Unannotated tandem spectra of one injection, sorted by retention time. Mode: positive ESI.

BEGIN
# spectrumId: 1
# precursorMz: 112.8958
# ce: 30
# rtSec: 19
m/z	norm. int.
112.895	999
96.045	343
END

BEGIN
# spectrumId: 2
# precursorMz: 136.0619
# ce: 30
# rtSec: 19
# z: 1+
m/z	norm. int.
136.062	999
83.076	23
END

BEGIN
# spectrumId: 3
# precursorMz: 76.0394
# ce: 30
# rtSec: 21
m/z	norm. int.
76.039	999
56.619	725
63.508	725
53.626	705
END

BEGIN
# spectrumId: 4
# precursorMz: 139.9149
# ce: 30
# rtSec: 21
m/z	norm. int.
103.974	999
END

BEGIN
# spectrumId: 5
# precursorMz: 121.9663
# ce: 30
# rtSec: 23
m/z	norm. int.
79.054	999
107.073	269
56.954	266
62.031	249
END

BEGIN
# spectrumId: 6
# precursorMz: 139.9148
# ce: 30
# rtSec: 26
m/z	norm. int.
114.734	999
89.006	959
END

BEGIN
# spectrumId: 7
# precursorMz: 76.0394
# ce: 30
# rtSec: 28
m/z	norm. int.
76.040	999
76.316	331
END

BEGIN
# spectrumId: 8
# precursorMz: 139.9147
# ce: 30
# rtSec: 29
m/z	norm. int.
109.423	999
60.874	987
118.749	980
END

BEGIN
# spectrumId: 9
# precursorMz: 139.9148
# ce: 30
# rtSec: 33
m/z	norm. int.
88.996	999
74.057	984
53.946	983
END

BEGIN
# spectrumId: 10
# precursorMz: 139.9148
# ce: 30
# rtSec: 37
m/z	norm. int.
94.176	999
65.932	914
50.694	760
62.307	727
83.738	704
113.348	689
59.180	671
54.539	648
57.056	644
53.545	616
END

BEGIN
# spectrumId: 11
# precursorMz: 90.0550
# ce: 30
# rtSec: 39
m/z	norm. int.
72.081	999
END

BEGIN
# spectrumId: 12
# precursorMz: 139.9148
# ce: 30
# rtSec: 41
m/z	norm. int.
119.355	999
57.782	819
53.692	782
END

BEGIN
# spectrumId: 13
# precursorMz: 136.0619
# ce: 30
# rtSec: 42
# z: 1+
m/z	norm. int.
136.062	999
108.004	24
END

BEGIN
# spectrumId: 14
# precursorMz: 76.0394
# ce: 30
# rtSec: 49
m/z	norm. int.
76.039	999
67.272	679
END

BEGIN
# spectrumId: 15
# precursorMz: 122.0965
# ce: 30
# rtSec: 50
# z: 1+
m/z	norm. int.
122.097	999
79.054	10
END

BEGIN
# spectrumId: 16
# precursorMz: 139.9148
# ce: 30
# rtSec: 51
m/z	norm. int.
96.006	999
91.831	976
76.408	969
74.403	949
END

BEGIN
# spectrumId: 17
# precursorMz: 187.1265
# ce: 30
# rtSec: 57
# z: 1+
m/z	norm. int.
88.022	999
187.127	758
83.086	189
142.069	48
105.048	46
170.118	39
55.055	26
END

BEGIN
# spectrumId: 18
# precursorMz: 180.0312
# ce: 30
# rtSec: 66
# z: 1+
m/z	norm. int.
114.037	999
116.033	951
55.055	271
71.990	137
121.048	136
119.053	133
73.986	119
180.031	62
115.041	23
98.060	21
END

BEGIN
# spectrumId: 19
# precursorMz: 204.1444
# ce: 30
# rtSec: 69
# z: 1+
m/z	norm. int.
204.144	999
144.104	125
51.034	11
116.109	6
51.037	6
END

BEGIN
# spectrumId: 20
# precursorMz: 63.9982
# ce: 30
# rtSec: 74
m/z	norm. int.
64.010	999
END

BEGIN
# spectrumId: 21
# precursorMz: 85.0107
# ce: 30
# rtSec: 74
m/z	norm. int.
85.011	999
57.053	12
END

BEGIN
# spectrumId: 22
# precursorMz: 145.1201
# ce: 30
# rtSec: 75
m/z	norm. int.
121.966	999
62.929	151
61.011	57
117.057	54
55.055	46
END

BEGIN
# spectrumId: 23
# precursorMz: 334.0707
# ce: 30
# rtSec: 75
m/z	norm. int.
205.061	999
237.087	684
206.069	644
124.076	461
219.077	429
163.051	290
176.072	230
162.055	117
END

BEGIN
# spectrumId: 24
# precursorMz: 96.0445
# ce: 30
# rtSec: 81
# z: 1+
m/z	norm. int.
96.044	999
68.050	45
END

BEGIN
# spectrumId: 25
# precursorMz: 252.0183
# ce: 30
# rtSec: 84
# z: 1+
m/z	norm. int.
188.020	999
160.025	506
84.081	459
119.053	40
252.018	37
END

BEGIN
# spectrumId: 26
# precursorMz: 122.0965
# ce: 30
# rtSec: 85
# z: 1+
m/z	norm. int.
122.096	999
79.054	8
END

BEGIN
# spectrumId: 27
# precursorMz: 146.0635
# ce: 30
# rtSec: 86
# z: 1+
m/z	norm. int.
146.060	999
55.055	141
101.042	133
61.011	117
82.065	95
87.026	73
65.006	65
98.060	43
81.033	35
129.037	25
70.065	22
118.064	20
END

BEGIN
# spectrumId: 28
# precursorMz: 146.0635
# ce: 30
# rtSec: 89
m/z	norm. int.
146.060	999
55.055	223
101.042	210
82.065	202
61.011	178
87.026	161
98.060	147
122.970	98
121.966	90
128.049	52
81.034	42
70.065	36
75.026	35
65.006	30
79.894	22
END

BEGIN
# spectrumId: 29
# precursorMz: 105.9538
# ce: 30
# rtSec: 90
m/z	norm. int.
64.927	999
60.045	98
END

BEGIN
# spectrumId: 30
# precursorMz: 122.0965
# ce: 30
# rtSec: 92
m/z	norm. int.
122.097	999
79.054	9
END

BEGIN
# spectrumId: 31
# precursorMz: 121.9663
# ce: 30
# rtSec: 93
m/z	norm. int.
79.055	999
END

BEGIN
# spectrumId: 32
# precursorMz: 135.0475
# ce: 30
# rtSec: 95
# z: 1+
m/z	norm. int.
117.037	999
67.054	298
99.026	296
62.990	149
73.065	110
85.065	87
107.060	84
71.049	84
55.055	82
51.068	74
END

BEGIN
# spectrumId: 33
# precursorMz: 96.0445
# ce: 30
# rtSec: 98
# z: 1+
m/z	norm. int.
96.044	999
78.034	22
END

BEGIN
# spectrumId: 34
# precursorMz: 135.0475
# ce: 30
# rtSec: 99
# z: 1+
m/z	norm. int.
117.037	999
135.047	835
73.065	511
85.065	264
62.990	237
50.025	156
99.026	133
END

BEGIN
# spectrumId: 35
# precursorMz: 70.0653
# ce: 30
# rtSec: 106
m/z	norm. int.
70.065	999
68.050	12
END

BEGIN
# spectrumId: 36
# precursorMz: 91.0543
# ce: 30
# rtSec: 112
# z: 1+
m/z	norm. int.
91.054	999
65.039	174
END

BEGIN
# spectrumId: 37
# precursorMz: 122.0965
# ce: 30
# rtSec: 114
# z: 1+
m/z	norm. int.
122.096	999
79.054	16
END

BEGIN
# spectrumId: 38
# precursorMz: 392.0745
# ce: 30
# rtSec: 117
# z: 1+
m/z	norm. int.
392.074	999
149.023	164
213.112	134
150.027	59
195.138	44
236.192	34
328.722	33
146.868	32
57.981	29
END

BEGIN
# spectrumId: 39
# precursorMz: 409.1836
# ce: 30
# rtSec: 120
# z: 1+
m/z	norm. int.
409.183	999
203.053	24
END

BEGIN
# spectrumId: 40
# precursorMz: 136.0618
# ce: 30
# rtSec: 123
m/z	norm. int.
136.062	999
119.035	21
94.040	12
END

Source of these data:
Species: Arabidopsis thaliana
Mass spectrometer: Thermo Q Exactive HF hybrid Orbitrap
Method: HILIC amide, positive mode
Material: plant tissue
Title: Arabidopsis Nit1 knockout metabolomics
